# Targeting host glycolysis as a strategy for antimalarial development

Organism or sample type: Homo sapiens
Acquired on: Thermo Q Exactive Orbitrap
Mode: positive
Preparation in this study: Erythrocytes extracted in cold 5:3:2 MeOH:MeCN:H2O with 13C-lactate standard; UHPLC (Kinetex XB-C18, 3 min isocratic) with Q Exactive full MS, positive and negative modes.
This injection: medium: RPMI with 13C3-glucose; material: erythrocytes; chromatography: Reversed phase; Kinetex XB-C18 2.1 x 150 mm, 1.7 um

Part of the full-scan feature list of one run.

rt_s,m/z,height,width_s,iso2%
96,78.014,2.0e5,6,-
96,170.097,5.8e4,9,-
97,519.139,6.6e4,4,-
97,301.141,2.0e5,5,-
97,350.101,1.9e5,23,-
97,258.887,7.4e4,5,-
98,127.495,1.5e5,5,-
98,180.943,6.8e4,3,-
98,119.004,6.2e4,4,-
98,213.185,5.7e4,7,-
98,117.006,2.5e5,4,-
100,147.044,1.8e5,4,-
100,222.113,1.6e5,4,-
100,445.120,1.5e5,8,-
100,424.052,1.3e5,9,-
100,398.976,1.1e5,8,-
100,346.038,2.4e5,11,-
100,163.940,2.3e5,5,-
100,76.023,1.8e5,2,-
100,133.927,1.2e5,7,-
100,128.082,6.2e4,8,-
101,84.960,2.3e5,5,-
101,225.010,1.2e5,10,-
101,127.039,1.1e5,8,-
101,72.938,1.0e5,3,-
102,396.979,2.4e5,11,-
102,308.076,2.0e5,6,-
102,117.006,1.5e5,4,-
102,364.011,1.3e5,7,-
102,200.173,6.6e4,6,-
102,177.128,4.5e4,6,-
102,162.022,2.0e5,7,-
102,361.002,1.9e5,12,-
102,229.155,1.6e5,11,-
102,107.071,1.2e5,4,-
102,117.935,9.3e4,4,-
102,324.412,7.4e4,9,-
102,111.092,6.9e4,4,-
103,354.096,1.7e5,6,-
103,349.054,5.0e4,4,-
103,110.061,1.3e5,3,-
103,128.933,1.2e5,10,-
103,166.946,1.0e5,8,-
104,110.020,2.4e5,6,-
104,120.528,1.9e5,9,-
104,340.081,1.4e5,10,-
104,251.993,6.8e4,7,-
104,165.091,5.0e4,6,-
105,76.023,2.3e5,7,-
105,362.010,2.2e5,6,-
105,211.962,1.7e5,8,-
105,239.975,1.3e5,16,-
105,668.085,1.2e5,6,-
105,153.066,5.7e4,7,-
105,184.957,5.7e4,4,-
105,165.983,5.5e4,7,-
105,174.992,2.8e5,8,-
105,187.985,2.1e5,8,-
105,451.034,1.8e5,5,-
105,324.402,1.5e5,9,-
105,207.000,1.4e5,4,-
105,112.076,1.3e5,11,-
105,142.032,1.1e5,9,-
105,177.975,1.0e5,6,-
105,167.143,1.0e5,7,-
106,241.155,2.6e5,22,-
106,346.047,2.4e5,10,-
106,275.008,2.0e5,6,-
106,229.012,1.8e5,6,-
106,291.065,1.8e5,4,-
106,189.956,1.6e5,6,-
106,161.961,1.4e5,9,-
106,77.022,1.3e5,6,-
106,151.977,1.3e5,7,-
106,119.018,1.2e5,5,-
106,128.986,1.2e5,7,-
106,290.080,1.2e5,8,-
106,245.059,1.1e5,8,-
106,190.964,1.1e5,6,-
106,147.076,1.1e5,15,-
106,188.023,1.0e5,6,-
107,133.966,8.3e4,7,-
107,146.118,5.6e4,12,-
107,165.938,2.4e5,11,-
107,114.965,8.5e4,11,-
108,236.992,2.6e5,6,-
108,205.987,1.9e5,9,-
108,214.090,5.0e4,4,-
109,211.169,1.2e5,6,-
109,96.045,1.1e5,18,-
109,124.087,1.1e5,12,-
109,171.149,9.0e4,9,-
109,139.087,5.3e4,5,-
110,183.138,1.2e5,13,-
110,76.999,1.1e5,10,-
110,266.233,7.8e4,13,-
110,119.090,7.6e4,4,-
110,73.029,6.8e4,9,-
110,149.117,4.3e4,7,-
110,108.001,2.2e5,3,-
110,85.049,1.3e5,8,-
111,445.120,1.1e5,13,-
111,213.185,1.0e5,11,-
111,131.086,1.0e5,9,-
111,149.133,9.8e4,5,-
111,193.159,9.1e4,20,-
111,102.128,8.2e4,6,-
111,133.927,7.8e4,4,-
112,349.054,9.1e4,11,-
112,140.082,9.1e4,26,-
112,132.115,8.5e4,11,-
112,144.988,1.8e5,4,-
112,137.071,7.7e4,5,-
112,172.953,7.7e4,6,-
114,195.102,1.1e5,11,-
114,129.954,8.9e4,5,-
114,145.988,8.8e4,5,-
114,363.253,7.3e4,4,-
114,116.978,7.1e4,4,-
114,227.201,7.0e4,6,-
114,332.562,1.4e5,13,-
114,235.169,1.3e5,12,-
114,169.097,9.3e4,6,-
114,169.086,7.8e4,4,-
114,211.941,7.4e4,7,-
114,160.097,6.8e4,9,-
115,129.055,7.6e4,10,-
117,173.078,1.2e5,8,-
117,122.060,2.4e5,25,-
118,251.070,2.1e5,18,-
118,103.039,1.2e5,10,-
118,186.131,1.0e5,17,-
118,161.012,9.5e4,4,-
119,108.001,2.6e5,21,-
119,91.505,2.3e5,13,-
119,129.514,1.9e5,20,-
119,126.494,1.1e5,3,-
119,145.050,1.1e5,11,-
119,158.081,1.0e5,7,-
119,292.376,2.1e5,8,-
119,197.944,1.9e5,24,-
119,168.450,1.8e5,6,-
119,223.968,1.7e5,18,-
119,234.019,1.6e5,48,-
119,119.004,1.6e5,16,-
119,129.952,1.5e5,40,-
119,221.941,1.4e5,17,-
119,146.060,1.3e5,13,-
119,196.952,1.2e5,15,-
119,303.058,1.1e5,51,-
119,229.143,1.0e5,7,-
119,149.133,9.5e4,5,-
120,195.993,2.6e5,14,-
120,209.965,1.7e5,13,-
120,231.916,1.3e5,8,-
120,120.965,1.2e5,24,-
120,108.518,1.2e5,6,-
120,224.948,1.1e5,3,-
120,152.995,9.9e4,7,-
120,177.091,8.3e4,17,-
121,117.006,2.8e5,17,-
121,78.014,1.7e5,27,-
121,114.967,1.6e5,19,-
121,111.522,1.3e5,22,-
121,178.991,1.3e5,12,-
121,200.953,1.1e5,6,-
121,190.988,1.1e5,16,-
121,109.522,1.0e5,4,-
121,241.378,9.7e4,5,-
121,171.077,9.0e4,15,-
121,223.939,9.0e4,13,-
121,203.931,2.6e5,19,-
121,181.951,2.5e5,11,-
121,355.855,2.4e5,15,-
121,202.988,2.3e5,53,-
121,237.960,2.3e5,11,-
121,151.941,2.3e5,12,-
121,232.980,2.1e5,15,-
121,266.883,2.1e5,10,-
121,144.982,2.0e5,20,-
121,146.935,2.0e5,13,-
121,294.884,1.9e5,10,-
121,181.988,1.9e5,19,-
121,259.894,1.8e5,15,-
121,153.959,1.8e5,10,-
121,246.370,1.8e5,11,-
121,205.928,1.7e5,19,-
121,270.887,1.7e5,9,-
121,119.951,1.6e5,11,-
121,145.930,1.6e5,26,-
121,253.991,1.5e5,22,-
121,312.876,1.5e5,11,-
121,180.915,1.4e5,20,-
121,252.873,1.4e5,15,-
121,151.938,1.4e5,11,-
121,570.712,1.3e5,10,-
121,121.967,1.2e5,22,-
121,188.979,1.2e5,26,-
121,198.925,1.2e5,16,-
121,213.923,1.1e5,47,-
